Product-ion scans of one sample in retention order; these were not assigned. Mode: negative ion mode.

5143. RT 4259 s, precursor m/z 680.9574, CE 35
269.002,345;318.867,204;329.296,238;331.075,674;398.128,201;439.112,176;455.155,491;545.062,292;633.960,191;637.353,243;648.469,297;658.094,358;662.382,999;663.435,407

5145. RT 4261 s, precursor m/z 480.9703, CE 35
168.870,611;240.283,296;245.190,304;281.055,989;331.134,556;381.072,317;393.429,371;395.390,286;434.924,538;437.227,603;438.030,323;441.484,331;447.492,324;463.311,999

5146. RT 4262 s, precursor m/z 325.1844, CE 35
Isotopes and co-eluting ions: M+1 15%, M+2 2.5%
183.059,999;184.075,996;185.077,506;185.992,68;261.272,127;282.226,69;308.244,95

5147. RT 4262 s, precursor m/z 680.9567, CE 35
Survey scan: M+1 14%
275.238,198;391.332,313;408.716,146;431.221,374;460.305,170;481.104,288;531.033,158;611.659,387;618.159,205;622.713,219;634.483,699;662.733,999;663.616,497;665.320,228

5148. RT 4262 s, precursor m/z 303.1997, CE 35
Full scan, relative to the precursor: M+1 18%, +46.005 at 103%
285.266,999

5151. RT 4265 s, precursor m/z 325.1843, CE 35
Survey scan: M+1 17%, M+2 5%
182.957,886;184.031,999;185.081,296;185.909,116;198.121,49;261.277,51;282.296,66;307.311,74

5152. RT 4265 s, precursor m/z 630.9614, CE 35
281.268,452;327.826,498;331.293,525;381.207,598;431.069,456;486.920,385;541.969,390;566.855,493;584.367,573;585.310,999;587.525,420;591.180,408;607.393,704;613.338,513

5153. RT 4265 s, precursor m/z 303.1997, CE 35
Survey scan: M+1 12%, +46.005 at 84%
285.253,999

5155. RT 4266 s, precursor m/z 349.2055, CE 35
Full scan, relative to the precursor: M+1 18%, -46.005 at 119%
225.277,177;305.048,165;307.097,80;314.069,214;317.257,999;328.988,46;330.230,143;331.332,193

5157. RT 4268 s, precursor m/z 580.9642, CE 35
168.938,395;259.060,278;269.181,287;281.063,430;319.059,353;330.984,892;380.908,999;431.077,373;484.339,603;534.188,503;536.996,390;545.211,360;560.329,287;562.696,366

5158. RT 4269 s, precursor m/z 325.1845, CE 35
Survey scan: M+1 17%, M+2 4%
182.973,626;183.977,999;185.008,324;186.068,69;199.106,53;261.254,121;262.283,115;281.698,94;307.137,61;308.246,55;309.113,76;325.188,425

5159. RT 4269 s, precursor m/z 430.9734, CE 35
169.035,401;185.115,231;279.111,265;281.118,371;323.223,171;339.318,219;362.248,174;384.283,999;386.903,247;391.322,239;394.751,328;412.327,690;413.237,660;425.253,209

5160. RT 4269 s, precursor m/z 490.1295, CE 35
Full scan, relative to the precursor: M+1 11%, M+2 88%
452.142,68;454.234,999;471.329,40;472.290,68

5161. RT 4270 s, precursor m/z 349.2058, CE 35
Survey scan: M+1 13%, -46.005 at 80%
225.239,159;241.235,80;269.289,108;304.878,68;305.795,41;317.191,999;329.046,53

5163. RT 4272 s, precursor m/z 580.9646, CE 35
169.121,379;281.067,999;331.116,741;381.137,699;501.610,282;512.369,318;519.345,474;534.119,667;535.391,352;537.002,541;542.862,267;561.395,464;562.348,283;563.378,275

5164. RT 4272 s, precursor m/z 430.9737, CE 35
169.069,930;181.100,243;272.298,421;281.128,969;299.235,391;384.166,352;385.101,316;386.355,999;387.349,559;392.093,206;395.249,338;412.142,707;413.259,857;414.003,544

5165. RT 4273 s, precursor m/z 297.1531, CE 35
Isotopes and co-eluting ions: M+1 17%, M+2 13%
182.979,999;184.043,829;233.223,117;235.089,176;237.180,118;253.099,321;269.154,44;279.210,406;281.117,76

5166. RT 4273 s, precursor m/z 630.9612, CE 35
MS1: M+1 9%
281.133,999;330.900,367;381.305,503;485.592,428;500.379,452;503.989,388;539.428,275;551.418,322;557.376,330;563.235,649;584.357,507;587.123,727;610.944,310;612.437,695

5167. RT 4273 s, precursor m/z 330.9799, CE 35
284.988,89;312.284,112;313.267,999

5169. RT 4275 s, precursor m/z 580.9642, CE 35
281.147,441;331.227,448;380.925,632;391.366,288;434.435,598;484.148,999;501.367,494;521.077,439;534.429,654;535.227,230;541.034,307;551.867,257;561.993,222;571.616,500

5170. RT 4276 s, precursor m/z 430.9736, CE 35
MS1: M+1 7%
168.967,208;231.269,290;280.885,449;311.795,435;317.239,327;326.248,206;367.416,138;372.080,208;387.177,325;395.055,152;400.995,242;409.682,248;412.436,999;415.179,281

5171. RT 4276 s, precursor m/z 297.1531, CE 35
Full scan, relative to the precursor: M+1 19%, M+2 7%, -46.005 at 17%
170.058,116;183.013,908;184.091,999;233.157,196;253.187,368;269.247,62;277.034,70;279.159,474;281.077,229

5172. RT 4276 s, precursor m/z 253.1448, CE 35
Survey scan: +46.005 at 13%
209.117,999

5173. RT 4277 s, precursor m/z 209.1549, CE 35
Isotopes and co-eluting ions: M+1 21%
83.072,45;165.021,999

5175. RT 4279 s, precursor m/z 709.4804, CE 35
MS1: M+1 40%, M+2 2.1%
279.341,999;280.328,703;447.249,196;448.463,80;522.540,69;538.179,43;614.384,60;646.377,82;647.427,66;651.230,58;664.012,114

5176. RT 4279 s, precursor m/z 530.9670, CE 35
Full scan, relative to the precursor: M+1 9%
268.912,169;280.979,999;285.262,143;331.069,706;381.077,162;401.145,145;434.307,213;485.051,710;486.297,272;487.288,253;492.979,143;493.998,198;512.260,442;513.169,457

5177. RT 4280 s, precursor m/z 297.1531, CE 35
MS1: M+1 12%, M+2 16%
183.064,762;184.074,999;185.156,73;229.103,51;235.236,41;249.180,47;253.295,249;261.774,45;279.226,351;280.992,86

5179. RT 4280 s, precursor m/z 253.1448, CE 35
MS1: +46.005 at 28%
209.173,999;234.901,67

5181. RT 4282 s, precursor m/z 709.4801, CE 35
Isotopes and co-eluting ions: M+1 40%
279.333,999;280.220,508;422.152,64;447.169,95;448.309,117;537.481,57;626.051,55;652.202,61;664.293,130;672.220,56;675.458,54;690.023,62;691.211,51;692.502,68

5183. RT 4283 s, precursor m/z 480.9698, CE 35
218.921,132;244.954,358;281.040,999;321.328,223;330.989,820;393.203,187;410.233,159;419.422,224;434.115,165;435.193,137;436.341,309;445.407,143;461.979,283;463.062,339

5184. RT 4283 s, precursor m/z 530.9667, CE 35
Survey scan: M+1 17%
238.990,222;281.109,999;331.138,828;381.110,266;431.147,207;434.328,394;456.353,176;471.252,367;487.424,520;512.310,415;513.280,338;515.383,247;522.209,194;523.591,211

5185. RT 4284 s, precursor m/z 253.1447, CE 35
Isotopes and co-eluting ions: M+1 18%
209.097,999;235.065,59

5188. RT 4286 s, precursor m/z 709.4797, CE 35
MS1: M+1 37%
279.267,999;280.347,534;447.165,77;448.218,90;528.138,47;666.812,45

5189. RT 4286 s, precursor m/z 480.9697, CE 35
169.051,553;212.970,131;245.195,593;281.137,402;331.162,999;363.208,133;401.372,198;413.093,230;419.407,244;435.375,456;436.453,318;437.239,412;443.305,270;463.357,765

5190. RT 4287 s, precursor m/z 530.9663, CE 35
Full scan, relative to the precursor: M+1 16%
242.220,264;281.099,888;330.909,579;381.005,458;427.244,449;433.866,462;473.295,252;479.330,230;484.729,999;496.136,284;512.122,230;513.348,450;515.210,286;522.071,424

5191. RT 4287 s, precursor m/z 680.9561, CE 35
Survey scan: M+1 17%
318.946,272;331.290,476;431.126,999;441.407,328;592.510,225;594.879,407;613.312,193;618.211,272;619.815,399;634.896,217;642.012,208;645.333,675;646.390,245;660.902,584

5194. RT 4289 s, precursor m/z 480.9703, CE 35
169.064,251;213.049,360;245.113,726;253.156,562;281.042,999;330.997,510;395.666,297;413.199,282;419.450,311;434.197,388;435.293,743;436.151,434;445.231,276;462.364,338

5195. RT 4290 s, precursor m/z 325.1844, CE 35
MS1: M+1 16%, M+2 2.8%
182.976,734;184.068,999;185.084,346;186.083,141;261.316,178;262.222,93;282.089,84;282.928,53;290.223,45;307.346,84;308.265,104

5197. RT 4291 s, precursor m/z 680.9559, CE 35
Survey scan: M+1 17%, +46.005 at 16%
218.959,533;319.020,781;381.160,999;481.107,466;561.722,381;583.597,674;584.583,575;590.077,365;595.154,400;629.008,590;633.943,594;634.883,701;661.028,359;663.438,416

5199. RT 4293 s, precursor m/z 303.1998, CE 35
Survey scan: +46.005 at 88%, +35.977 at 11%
285.256,999

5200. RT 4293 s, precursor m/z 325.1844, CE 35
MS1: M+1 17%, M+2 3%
179.175,71;183.009,999;184.001,945;185.053,456;186.084,68;255.320,63;262.270,82;306.071,45;307.209,160;308.123,103

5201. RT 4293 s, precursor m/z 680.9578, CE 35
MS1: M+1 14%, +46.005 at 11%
218.989,576;249.729,722;270.078,614;280.304,755;383.451,861;432.213,685;443.688,999;480.970,619;550.810,532;597.084,530;634.003,571;650.779,799;657.694,606;661.003,716

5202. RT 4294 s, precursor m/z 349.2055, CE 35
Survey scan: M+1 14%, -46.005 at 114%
225.133,337;235.914,66;271.755,48;281.006,78;286.986,109;302.983,70;305.075,124;314.004,85;317.329,999;318.319,82;321.084,56;328.993,60;331.225,551;331.906,65

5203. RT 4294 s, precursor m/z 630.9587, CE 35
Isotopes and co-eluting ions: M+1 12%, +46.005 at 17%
193.080,217;269.241,177;281.030,417;318.878,574;431.155,269;487.327,200;511.224,151;540.948,143;584.732,999;585.410,177;586.700,195;590.471,204;609.199,220;612.490,219

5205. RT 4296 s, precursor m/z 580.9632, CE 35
281.046,534;319.118,287;330.962,453;380.956,999;485.128,176;502.186,177;517.540,166;534.200,155;535.177,222;536.622,172;539.356,249;544.187,463;562.582,205;563.488,349

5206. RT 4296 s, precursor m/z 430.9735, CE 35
168.993,711;230.901,306;281.082,852;384.126,514;385.198,550;386.436,232;387.067,179;390.883,197;394.133,257;395.291,129;401.286,361;411.191,196;412.264,999;413.305,928

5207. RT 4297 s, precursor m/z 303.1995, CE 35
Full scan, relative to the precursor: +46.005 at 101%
285.205,999

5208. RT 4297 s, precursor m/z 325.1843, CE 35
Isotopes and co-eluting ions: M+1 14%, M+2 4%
183.002,999;183.945,943;184.995,403;186.096,141;196.986,55;198.996,42;261.271,150;262.162,124;281.256,76;282.198,80;307.219,86;308.195,165;309.196,49

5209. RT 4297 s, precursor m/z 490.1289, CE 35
422.052,48;443.885,88;444.528,66;454.171,999;472.068,70

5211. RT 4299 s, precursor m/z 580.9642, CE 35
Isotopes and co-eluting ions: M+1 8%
251.195,302;269.160,350;280.943,999;331.140,802;381.180,499;517.153,227;518.255,334;534.261,235;536.287,332;544.404,316;545.544,436;551.338,297;560.916,320;562.929,349

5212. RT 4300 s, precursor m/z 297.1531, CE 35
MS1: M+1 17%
183.015,773;183.949,999;185.074,48;231.003,63;233.166,143;235.243,80;236.976,45;239.016,59;251.097,69;253.182,466;254.038,53;279.330,164;281.017,97

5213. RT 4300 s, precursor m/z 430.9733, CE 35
168.966,999;230.917,193;281.133,591;287.262,156;331.119,154;368.388,161;371.197,159;385.329,317;387.187,345;394.143,259;411.169,375;412.227,727;413.006,184;414.100,158

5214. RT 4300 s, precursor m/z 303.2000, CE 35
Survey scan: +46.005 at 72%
285.308,999

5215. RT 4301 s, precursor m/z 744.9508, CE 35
255.304,77;277.315,160;413.455,41;414.669,74;506.737,41;507.350,651;508.416,996;681.031,999;698.754,97;705.387,44

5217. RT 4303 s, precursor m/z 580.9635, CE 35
219.110,240;269.080,730;281.147,573;318.929,434;330.983,445;381.075,999;395.318,476;485.420,364;490.324,298;512.038,258;518.402,304;534.466,905;535.176,398;544.555,337

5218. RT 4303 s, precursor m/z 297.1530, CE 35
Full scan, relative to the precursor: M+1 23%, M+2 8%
183.022,756;184.095,999;209.014,43;219.193,50;250.936,50;253.193,205;279.118,315;281.117,169

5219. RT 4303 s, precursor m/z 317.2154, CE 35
299.334,999

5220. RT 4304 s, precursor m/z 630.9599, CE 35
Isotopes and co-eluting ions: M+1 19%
281.102,336;330.894,245;381.126,999;431.097,504;509.390,258;563.168,253;569.334,246;573.693,634;581.730,335;584.551,571;585.221,931;586.298,304;610.859,746;613.183,600

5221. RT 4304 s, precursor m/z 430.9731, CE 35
159.073,248;168.966,411;213.972,235;259.113,220;269.280,217;281.126,689;337.695,210;339.395,253;384.183,999;385.359,416;387.119,204;410.754,729;413.499,635;414.658,349

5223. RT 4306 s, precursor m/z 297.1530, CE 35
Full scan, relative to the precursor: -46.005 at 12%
182.986,498;184.072,999;233.133,190;253.038,149;279.163,333;281.109,187;297.153,572

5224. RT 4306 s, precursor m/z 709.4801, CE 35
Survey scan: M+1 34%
279.225,999;447.172,80;448.434,91;456.299,45;504.729,48;625.553,49

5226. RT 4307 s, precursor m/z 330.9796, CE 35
185.198,685;199.172,416;215.138,976;234.937,425;243.045,299;267.177,265;269.171,238;271.169,645;284.840,624;293.317,243;295.196,776;296.132,255;311.031,516;312.311,999

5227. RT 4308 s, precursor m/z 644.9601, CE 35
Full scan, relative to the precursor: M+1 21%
580.987,999;626.909,90

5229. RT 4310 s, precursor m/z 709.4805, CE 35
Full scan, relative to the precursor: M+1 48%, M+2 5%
279.207,999;280.309,492;447.282,89;642.129,57;662.057,55;664.059,49;666.557,57;691.823,66

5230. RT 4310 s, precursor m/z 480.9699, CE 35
169.018,160;215.066,145;218.955,169;245.184,458;280.989,999;331.160,404;405.342,170;420.424,189;421.043,185;434.252,223;435.092,555;437.252,172;462.362,251;463.195,803

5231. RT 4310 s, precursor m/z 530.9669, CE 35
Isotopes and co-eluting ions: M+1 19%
219.034,598;281.024,999;297.227,507;330.890,914;359.123,822;417.019,909;434.282,449;462.026,657;468.280,392;484.903,967;494.258,776;501.260,405;512.864,582;515.459,438

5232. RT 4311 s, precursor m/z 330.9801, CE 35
215.269,70;311.124,64;312.361,48;313.205,999

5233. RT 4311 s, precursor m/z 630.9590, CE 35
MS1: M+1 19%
273.059,265;280.958,567;319.059,440;380.972,469;430.956,486;461.266,263;557.495,275;562.617,999;584.078,251;594.485,712;611.108,309;612.381,251;613.411,603;620.511,538

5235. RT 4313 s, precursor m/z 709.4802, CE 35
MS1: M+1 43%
279.269,999;280.294,486;408.316,51;448.201,42;581.265,41;604.242,46;664.103,44;665.187,51;677.849,54;692.215,44

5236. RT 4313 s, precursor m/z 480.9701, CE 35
168.997,286;245.226,224;255.831,199;281.056,845;282.027,236;318.996,207;331.062,405;435.439,191;436.745,310;438.333,208;447.465,156;462.494,357;463.305,999;479.322,251

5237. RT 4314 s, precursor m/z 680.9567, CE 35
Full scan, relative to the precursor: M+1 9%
219.209,192;350.226,198;431.093,559;480.925,639;537.231,319;554.251,500;593.025,287;600.656,999;607.365,186;621.391,572;638.833,186;647.336,280;661.374,186;663.442,432

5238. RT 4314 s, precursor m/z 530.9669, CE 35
281.138,568;331.076,825;381.195,294;412.293,426;435.203,309;441.909,207;456.480,230;468.092,205;469.428,260;470.770,205;485.079,456;487.169,315;494.319,193;512.212,999

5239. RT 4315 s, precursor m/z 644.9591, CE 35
581.150,999;598.163,42;608.382,46;627.227,47

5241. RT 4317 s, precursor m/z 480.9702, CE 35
219.041,159;245.148,129;263.200,115;281.128,999;282.073,138;331.122,284;411.933,165;413.203,129;433.487,142;434.395,357;436.246,199;437.315,433;462.676,327;463.503,137

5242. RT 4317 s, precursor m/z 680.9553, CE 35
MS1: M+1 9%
281.001,909;293.333,358;331.003,804;418.797,441;481.210,867;551.289,358;565.479,438;591.841,473;617.325,999;636.347,864;641.008,624;659.028,338;662.919,866;663.564,471

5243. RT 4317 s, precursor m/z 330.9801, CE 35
295.273,61;312.334,125;313.329,999

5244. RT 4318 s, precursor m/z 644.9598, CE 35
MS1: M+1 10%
580.965,999;598.526,42;608.456,47

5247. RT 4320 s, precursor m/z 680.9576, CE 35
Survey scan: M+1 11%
331.044,999;381.008,375;431.098,288;480.833,651;531.226,692;567.630,214;570.380,208;615.176,756;620.502,220;634.779,946;645.029,299;661.439,699;665.035,773;670.972,468

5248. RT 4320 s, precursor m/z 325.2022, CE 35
182.944,943;184.000,999;185.094,114;261.216,104;263.281,265;279.283,108;281.169,151;307.242,452

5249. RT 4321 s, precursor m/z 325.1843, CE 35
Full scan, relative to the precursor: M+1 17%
182.993,806;183.954,999;185.060,312;186.059,41;198.160,40;261.219,95;263.253,115;264.320,122;280.287,88;281.271,65;307.260,266;308.311,192

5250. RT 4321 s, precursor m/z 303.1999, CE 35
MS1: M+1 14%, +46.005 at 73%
285.272,999

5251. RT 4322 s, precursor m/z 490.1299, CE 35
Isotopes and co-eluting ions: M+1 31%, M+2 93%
443.925,130;454.112,999

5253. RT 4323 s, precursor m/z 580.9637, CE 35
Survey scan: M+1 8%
168.886,434;281.143,999;319.176,226;331.123,473;381.025,460;482.691,193;484.251,290;493.318,319;534.825,365;537.641,322;541.204,223;542.162,222;544.100,329;563.496,311

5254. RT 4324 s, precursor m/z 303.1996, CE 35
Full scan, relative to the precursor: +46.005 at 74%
285.253,999;287.262,49

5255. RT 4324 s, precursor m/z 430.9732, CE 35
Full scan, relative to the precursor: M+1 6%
169.066,281;261.120,276;281.001,999;303.363,295;327.196,207;340.278,313;362.962,294;371.225,687;385.143,600;387.345,462;394.260,435;411.240,452;413.123,964;415.122,204

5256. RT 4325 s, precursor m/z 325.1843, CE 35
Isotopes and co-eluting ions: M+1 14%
183.037,697;184.049,999;185.040,371;186.044,94;197.086,44;263.170,134;279.311,69;290.261,61;308.264,380;309.199,76;310.262,46

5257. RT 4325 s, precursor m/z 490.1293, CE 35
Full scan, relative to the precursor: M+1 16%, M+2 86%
454.320,999;471.761,44

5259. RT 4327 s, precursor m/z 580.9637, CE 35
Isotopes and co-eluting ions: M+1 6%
268.988,452;281.091,999;303.068,176;331.077,836;381.031,940;490.224,124;493.254,180;496.818,120;501.510,151;521.317,172;533.983,185;536.426,193;557.854,135;562.739,712

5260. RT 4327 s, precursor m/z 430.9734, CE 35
169.110,899;227.029,90;231.012,101;281.017,999;314.086,111;317.090,98;371.284,108;385.278,479;387.371,198;394.474,88;395.205,138;412.262,412;413.271,592;415.257,101

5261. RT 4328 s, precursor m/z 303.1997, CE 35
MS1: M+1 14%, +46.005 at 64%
285.264,999

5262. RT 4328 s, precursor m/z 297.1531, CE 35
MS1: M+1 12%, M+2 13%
96.953,41;183.073,545;184.052,999;197.085,47;229.199,49;235.062,89;250.857,106;253.207,473;279.160,438;281.113,225

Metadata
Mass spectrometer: LTQ-FT (Thermo Fisher Scientific)
Run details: a blank or control run
Dataset: LC-MS analysis of parsley
